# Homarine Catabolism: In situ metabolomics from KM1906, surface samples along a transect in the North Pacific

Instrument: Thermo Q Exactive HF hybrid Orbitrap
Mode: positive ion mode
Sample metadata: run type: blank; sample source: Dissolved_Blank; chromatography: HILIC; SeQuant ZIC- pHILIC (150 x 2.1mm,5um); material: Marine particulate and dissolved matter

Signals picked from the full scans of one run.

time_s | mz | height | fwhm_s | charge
115 | 345.169 | 6.7e4 | 9 | -
115 | 265.134 | 4.1e4 | 12 | -
115 | 236.074 | 3.0e4 | 7 | -
117 | 107.086 | 1.1e5 | 31 | -
117 | 261.064 | 1.0e5 | 9 | -
117 | 250.053 | 1.0e5 | 7 | -
117 | 227.118 | 9.6e4 | 22 | -
117 | 239.118 | 6.7e4 | 25 | -
117 | 121.029 | 6.0e4 | 6 | -
117 | 116.071 | 4.8e4 | 8 | -
117 | 254.118 | 3.9e4 | 9 | -
117 | 97.040 | 3.8e4 | 12 | -
117 | 257.129 | 3.7e4 | 7 | -
117 | 290.081 | 3.4e4 | 14 | -
117 | 286.213 | 3.2e4 | 9 | -
117 | 283.175 | 8.0e4 | 7 | -
117 | 298.157 | 7.2e4 | 10 | -
117 | 297.135 | 4.4e4 | 9 | -
117 | 342.108 | 4.3e4 | 23 | -
117 | 271.108 | 3.4e4 | 8 | -
117 | 215.045 | 3.4e4 | 11 | -
118 | 278.082 | 1.1e5 | 17 | -
118 | 196.155 | 9.4e4 | 6 | -
118 | 233.071 | 7.4e4 | 16 | -
118 | 210.103 | 5.4e4 | 16 | -
118 | 241.088 | 4.3e4 | 6 | -
118 | 251.991 | 4.1e4 | 103 | -
118 | 269.129 | 3.5e4 | 7 | -
118 | 212.212 | 3.4e4 | 5 | -
119 | 287.118 | 1.1e5 | 18 | -
119 | 209.139 | 7.8e4 | 5 | -
119 | 125.096 | 7.8e4 | 10 | -
119 | 312.171 | 6.6e4 | 12 | -
119 | 213.093 | 6.4e4 | 18 | -
119 | 267.113 | 5.7e4 | 17 | -
119 | 313.997 | 4.8e4 | 10 | -
119 | 179.118 | 4.7e4 | 17 | -
119 | 318.028 | 3.4e4 | 15 | -
119 | 245.048 | 2.9e4 | 6 | -
120 | 222.149 | 9.1e4 | 11 | -
120 | 121.102 | 7.1e4 | 29 | -
120 | 85.065 | 5.2e4 | 10 | -
120 | 121.086 | 4.4e4 | 4 | -
120 | 268.097 | 3.4e4 | 14 | -
120 | 227.089 | 2.8e4 | 4 | -
121 | 210.055 | 7.1e4 | 12 | -
121 | 226.180 | 6.4e4 | 33 | -
121 | 220.155 | 6.1e4 | 8 | -
121 | 193.134 | 4.1e4 | 13 | -
121 | 286.146 | 3.7e4 | 8 | -
122 | 140.107 | 1.2e5 | 25 | -
122 | 261.103 | 8.6e4 | 16 | -
122 | 315.113 | 6.0e4 | 17 | -
122 | 301.117 | 3.3e4 | 5 | -
123 | 256.097 | 7.5e4 | 23 | -
123 | 146.981 | 6.8e4 | 31 | -
123 | 209.071 | 6.3e4 | 15 | -
123 | 149.096 | 6.1e4 | 28 | -
123 | 186.113 | 4.5e4 | 10 | -
123 | 213.055 | 4.5e4 | 5 | -
123 | 287.139 | 4.0e4 | 5 | -
123 | 312.135 | 3.9e4 | 5 | -
123 | 229.134 | 3.5e4 | 14 | -
123 | 424.264 | 3.5e4 | 12 | -
123 | 341.092 | 3.3e4 | 8 | -
124 | 343.296 | 5.8e4 | 28 | -
124 | 203.118 | 5.4e4 | 17 | -
124 | 212.033 | 5.1e4 | 11 | -
124 | 105.074 | 5.0e4 | 109 | -
124 | 182.118 | 4.8e4 | 29 | -
124 | 229.105 | 4.0e4 | 11 | -
124 | 179.082 | 3.9e4 | 9 | -
124 | 289.249 | 3.6e4 | 8 | -
125 | 228.085 | 1.2e5 | 16 | -
125 | 117.103 | 9.9e4 | 7 | -
125 | 279.113 | 9.1e4 | 25 | -
125 | 244.134 | 5.4e4 | 8 | -
125 | 156.150 | 3.9e4 | 10 | -
126 | 147.092 | 1.1e5 | 5 | -
126 | 127.039 | 5.3e4 | 5 | -
126 | 139.018 | 4.4e4 | 20 | -
127 | 215.118 | 1.1e5 | 19 | -
127 | 182.139 | 6.6e4 | 5 | -
127 | 133.106 | 3.6e4 | 4 | -
127 | 98.985 | 3.5e4 | 5 | -
127 | 119.090 | 3.1e4 | 12 | -
127 | 272.140 | 1.3e5 | 11 | -
127 | 155.118 | 1.2e5 | 6 | -
127 | 244.986 | 1.1e5 | 6 | -
127 | 286.012 | 1.0e5 | 6 | -
127 | 133.086 | 6.0e4 | 5 | -
127 | 319.108 | 5.3e4 | 14 | -
127 | 142.086 | 5.2e4 | 17 | -
127 | 143.118 | 5.1e4 | 6 | -
127 | 198.103 | 5.0e4 | 11 | -
127 | 89.060 | 4.9e4 | 4 | -
127 | 174.113 | 4.5e4 | 16 | -
128 | 168.066 | 1.1e5 | 11 | -
128 | 205.076 | 9.9e4 | 9 | -
128 | 240.181 | 9.6e4 | 5 | -
128 | 344.207 | 9.0e4 | 6 | -
128 | 490.059 | 7.3e4 | 4 | -
128 | 291.138 | 7.0e4 | 5 | -
128 | 103.087 | 6.4e4 | 11 | -
128 | 536.211 | 6.1e4 | 4 | -
128 | 93.041 | 5.9e4 | 90 | -
128 | 246.103 | 4.8e4 | 17 | -
128 | 264.114 | 4.2e4 | 14 | -
128 | 336.326 | 3.2e4 | 6 | -
129 | 163.039 | 8.5e4 | 13 | -
129 | 239.984 | 8.5e4 | 8 | -
129 | 219.057 | 8.2e4 | 4 | -
129 | 513.135 | 6.3e4 | 4 | -
129 | 520.356 | 5.8e4 | 26 | -
129 | 115.089 | 5.1e4 | 5 | -
130 | 189.102 | 1.1e5 | 18 | -
130 | 113.079 | 1.1e5 | 6 | -
130 | 210.013 | 7.3e4 | 5 | -
130 | 155.053 | 6.9e4 | 6 | -
130 | 135.097 | 6.2e4 | 5 | -
130 | 255.113 | 6.0e4 | 25 | -
130 | 176.090 | 4.9e4 | 7 | -
130 | 184.097 | 4.3e4 | 5 | -
131 | 222.124 | 8.8e4 | 5 | -
131 | 237.986 | 8.8e4 | 11 | -
131 | 279.077 | 7.5e4 | 16 | -
131 | 251.992 | 4.7e4 | 8 | -
132 | 200.165 | 1.3e5 | 12 | -
132 | 236.038 | 1.1e5 | 5 | -
132 | 106.066 | 8.6e4 | 20 | -
132 | 181.026 | 7.3e4 | 5 | -
132 | 189.085 | 7.0e4 | 5 | -
132 | 230.175 | 6.5e4 | 16 | -
132 | 169.123 | 5.2e4 | 4 | -
132 | 105.045 | 4.3e4 | 30 | -
132 | 129.103 | 4.0e4 | 12 | -
133 | 135.055 | 1.3e5 | 6 | -
133 | 289.097 | 1.0e5 | 11 | -
133 | 141.055 | 8.5e4 | 4 | -
133 | 191.118 | 7.6e4 | 5 | -
133 | 188.128 | 6.9e4 | 21 | -
133 | 116.071 | 5.5e4 | 21 | -
134 | 250.098 | 1.3e5 | 8 | -
134 | 148.039 | 1.2e5 | 9 | -
134 | 291.077 | 1.0e5 | 8 | -
134 | 291.113 | 9.3e4 | 12 | -
134 | 155.019 | 9.0e4 | 6 | -
134 | 240.102 | 8.4e4 | 6 | -
134 | 109.077 | 7.3e4 | 12 | -
134 | 321.088 | 6.9e4 | 12 | -
134 | 228.077 | 6.1e4 | 15 | -
134 | 139.087 | 5.9e4 | 6 | -
135 | 191.045 | 1.3e5 | 6 | -
135 | 232.097 | 1.3e5 | 6 | -
135 | 227.334 | 1.2e5 | 8 | -
135 | 93.058 | 1.2e5 | 4 | -
135 | 248.071 | 1.2e5 | 5 | -
135 | 236.082 | 1.2e5 | 4 | -
135 | 220.097 | 1.1e5 | 5 | -
135 | 271.071 | 1.1e5 | 5 | -
135 | 206.045 | 1.1e5 | 4 | -
135 | 258.113 | 1.1e5 | 5 | -
135 | 274.098 | 1.1e5 | 7 | -
135 | 265.061 | 1.1e5 | 6 | -
135 | 120.045 | 1.1e5 | 6 | -
135 | 285.087 | 1.0e5 | 5 | -
135 | 148.053 | 1.0e5 | 4 | -
135 | 258.077 | 9.3e4 | 7 | -
135 | 259.072 | 9.0e4 | 7 | -
135 | 92.050 | 8.8e4 | 11 | -
135 | 205.097 | 8.6e4 | 14 | -
135 | 111.058 | 8.3e4 | 7 | -
135 | 267.113 | 8.0e4 | 6 | -
135 | 305.092 | 7.6e4 | 15 | -
135 | 193.061 | 7.2e4 | 6 | -
135 | 318.087 | 7.2e4 | 7 | -
135 | 191.081 | 1.3e5 | 6 | -
135 | 278.093 | 1.2e5 | 5 | -
135 | 283.072 | 1.2e5 | 4 | -
135 | 186.112 | 1.2e5 | 4 | -
135 | 282.076 | 1.2e5 | 8 | -
135 | 254.093 | 1.2e5 | 8 | -
135 | 219.077 | 1.2e5 | 7 | -
135 | 256.060 | 1.1e5 | 7 | -
135 | 190.061 | 1.1e5 | 5 | -
135 | 248.164 | 1.1e5 | 6 | -
135 | 154.086 | 1.1e5 | 11 | -
135 | 268.072 | 1.0e5 | 5 | -
135 | 230.248 | 1.0e5 | 16 | -
135 | 182.072 | 1.0e5 | 15 | -
135 | 172.097 | 1.0e5 | 7 | -
135 | 181.061 | 9.4e4 | 5 | -
135 | 261.122 | 9.0e4 | 5 | -
135 | 232.061 | 9.0e4 | 9 | -
135 | 156.102 | 8.7e4 | 24 | -
135 | 294.076 | 8.5e4 | 4 | -
135 | 259.108 | 8.2e4 | 5 | -
135 | 242.092 | 8.2e4 | 5 | -
135 | 274.106 | 8.1e4 | 11 | -
135 | 193.097 | 8.0e4 | 12 | -
